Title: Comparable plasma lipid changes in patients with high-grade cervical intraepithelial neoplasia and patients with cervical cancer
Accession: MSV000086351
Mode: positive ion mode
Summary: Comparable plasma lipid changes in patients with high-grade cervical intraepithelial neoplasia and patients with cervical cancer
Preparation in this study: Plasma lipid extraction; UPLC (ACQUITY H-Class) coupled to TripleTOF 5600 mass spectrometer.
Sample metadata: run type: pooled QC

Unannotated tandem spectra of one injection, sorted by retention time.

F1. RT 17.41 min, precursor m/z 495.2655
413.2547   0.50;
413.2633   0.61;
413.2719   0.72;
413.2776   0.39;
437.2458   0.45;
437.2576   1.00;
437.2664   0.84;
437.2753   0.45;
495.2597   0.45;
495.2660   0.34

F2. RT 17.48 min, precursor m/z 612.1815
356.0750   0.09;
357.0541   0.09;
357.0755   0.17;
612.1758   1.00;
612.1828   0.69;
612.1898   0.69

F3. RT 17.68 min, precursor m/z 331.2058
98.9890   0.19;
176.9835   0.23;
176.9892   0.27;
252.9935   0.72;
254.9863   0.19;
255.0021   0.23;
331.2020   0.91;
331.2071   1.00

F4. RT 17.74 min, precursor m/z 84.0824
55.0634   0.05;
84.0794   1.00;
84.0833   0.62

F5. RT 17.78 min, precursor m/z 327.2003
174.9930   0.90;
250.9929   0.80;
250.9974   0.70;
251.0041   1.00;
327.1978   0.60

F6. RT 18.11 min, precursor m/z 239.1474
84.0860   0.06;
85.0840   0.06;
89.0600   0.06;
89.0640   0.16;
133.0858   0.13;
155.0833   0.06;
177.1152   0.06;
194.9313   0.06;
195.1247   0.06;
197.0914   0.06;
221.1332   0.06;
239.1471   1.00

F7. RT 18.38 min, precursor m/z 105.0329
50.0139   0.18;
51.0333   0.18;
59.0728   0.18;
77.0106   0.18;
77.0168   0.18;
77.0379   0.41;
77.0453   0.41;
78.0344   0.18;
87.0631   0.18;
88.0268   0.18;
103.0574   0.18;
105.0289   0.82;
105.0347   1.00

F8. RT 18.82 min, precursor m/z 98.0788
54.0315   0.06;
56.9701   0.23;
57.0479   0.11;
81.0486   0.11;
81.9593   0.29;
81.9644   0.17;
98.0776   0.94;
98.0804   1.00

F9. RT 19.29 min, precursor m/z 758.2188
200.1321   0.07;
696.7205   0.17;
736.1301   0.07;
736.2106   0.07;
736.3870   0.07;
736.7781   0.07;
737.8101   0.07;
741.1643   0.07;
749.2369   0.07;
755.8414   0.07;
758.2166   1.00

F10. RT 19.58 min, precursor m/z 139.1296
55.0562   0.20;
95.0551   0.20;
97.0616   0.20;
97.0741   0.39;
97.0783   0.39;
97.0825   0.39;
97.9881   0.39;
97.9909   0.61;
98.9850   0.39;
139.1300   1.00

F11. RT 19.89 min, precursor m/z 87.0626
59.0469   0.08;
59.0545   0.16;
59.0621   0.08;
69.0426   0.08;
70.0299   0.16;
70.0370   0.08;
87.0593   1.00
